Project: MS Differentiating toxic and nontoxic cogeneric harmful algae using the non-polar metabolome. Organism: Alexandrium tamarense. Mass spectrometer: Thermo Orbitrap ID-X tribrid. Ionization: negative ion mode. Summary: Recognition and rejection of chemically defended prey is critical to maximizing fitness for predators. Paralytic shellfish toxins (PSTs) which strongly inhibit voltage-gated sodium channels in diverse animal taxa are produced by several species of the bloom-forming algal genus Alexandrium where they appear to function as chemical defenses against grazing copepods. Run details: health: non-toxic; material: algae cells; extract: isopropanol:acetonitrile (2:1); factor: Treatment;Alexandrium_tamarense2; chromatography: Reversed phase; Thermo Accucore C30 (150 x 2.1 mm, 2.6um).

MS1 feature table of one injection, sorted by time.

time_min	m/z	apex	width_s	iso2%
3.67	566.523	4.5e5	6	-
3.67	1017.577	3.9e5	5	-
3.67	933.567	3.2e5	5	-
3.67	735.615	2.8e5	11	-
3.67	732.482	2.6e5	6	-
3.67	1313.918	2.2e5	3	-
3.67	467.423	2.2e5	3	-
3.67	705.371	2.1e5	3	-
3.67	653.500	2.0e5	7	-
3.67	433.263	2.0e5	5	-
3.67	553.483	1.9e5	7	-
3.67	619.530	1.9e5	9	85
3.67	733.635	1.9e5	10	-
3.67	669.429	1.9e5	3	-
3.67	695.583	1.9e5	8	-
3.67	549.490	1.9e5	11	-
3.67	801.516	1.7e5	3	-
3.67	708.623	1.6e5	9	-
3.67	595.567	1.6e5	3	-
3.67	634.549	1.6e5	8	-
3.67	765.625	1.6e5	11	-
3.67	623.525	1.5e5	9	-
3.67	670.433	1.4e5	3	-
3.67	595.494	1.3e5	8	-
3.67	997.519	1.3e5	3	-
3.68	425.400	4.5e5	13	-
3.68	663.593	3.4e5	10	-
3.68	563.504	3.0e5	11	-
3.68	1337.918	2.7e5	3	-
3.68	861.546	2.7e5	4	-
3.68	643.494	2.7e5	4	-
3.68	647.598	2.7e5	8	-
3.68	735.465	2.7e5	4	-
3.68	593.515	2.6e5	11	-
3.68	649.614	2.6e5	10	-
3.68	455.422	2.5e5	4	-
3.68	592.539	2.2e5	8	-
3.68	691.458	2.1e5	3	-
3.68	675.593	1.8e5	7	-
3.68	609.509	1.7e5	9	-
3.68	693.567	1.6e5	9	-
3.68	383.353	1.6e5	4	-
3.68	633.582	1.4e5	6	-
3.68	706.607	1.4e5	10	-
3.69	850.589	2.0e5	5	-
3.69	495.443	1.7e5	12	-
3.69	719.511	1.6e5	7	-
3.69	751.609	1.5e5	12	-
3.69	231.932	1.5e5	4	-
3.69	720.623	1.4e5	10	-
3.70	983.595	9.2e5	4	19
3.70	770.498	8.5e5	4	-
3.70	579.535	7.4e5	8	-
3.70	607.530	3.9e5	10	-
3.70	578.523	3.3e5	8	-
3.70	691.588	3.3e5	11	-
3.70	1093.302	3.0e5	4	-
3.70	159.975	2.5e5	6	-
3.70	610.549	2.5e5	11	-
3.70	823.569	2.3e5	6	-
3.70	465.432	2.2e5	8	-
3.70	535.474	1.9e5	6	-
3.70	795.522	1.7e5	7	-
3.70	735.651	1.6e5	11	-
3.70	897.589	1.6e5	4	-
3.70	513.465	1.5e5	6	-
3.70	373.010	1.4e5	17	-
3.70	693.429	9.0e5	3	27
3.70	847.569	7.8e5	4	-
3.70	636.565	7.6e5	11	-
3.70	1361.919	6.5e5	3	38
3.70	693.604	6.3e5	11	-
3.70	879.596	5.8e5	5	22
3.70	521.459	4.9e5	9	-
3.70	605.551	4.4e5	9	-
3.70	679.588	4.0e5	11	-
3.70	758.498	3.7e5	4	-
3.70	411.221	3.5e5	4	-
3.70	677.609	3.3e5	9	-
3.70	579.499	3.1e5	10	-
3.70	293.176	2.9e5	10	-
3.70	817.514	2.5e5	3	-
3.70	637.541	2.5e5	11	-
3.70	661.577	2.3e5	10	-
3.70	633.546	2.2e5	11	-
3.70	811.498	2.2e5	4	-
3.70	721.599	2.2e5	11	-
3.70	539.469	2.0e5	7	-
3.70	793.657	1.9e5	10	-
3.70	657.452	1.8e5	3	-
3.70	647.562	1.7e5	11	-
3.70	664.597	1.7e5	10	-
3.70	763.609	1.5e5	7	-
3.70	775.646	1.4e5	11	-
3.70	913.498	1.3e5	2	-
3.70	866.518	1.3e5	3	-
3.71	817.436	9.3e5	4	15
3.71	621.546	6.6e5	11	-
3.71	845.542	5.6e5	4	21
3.71	749.630	2.8e5	11	-
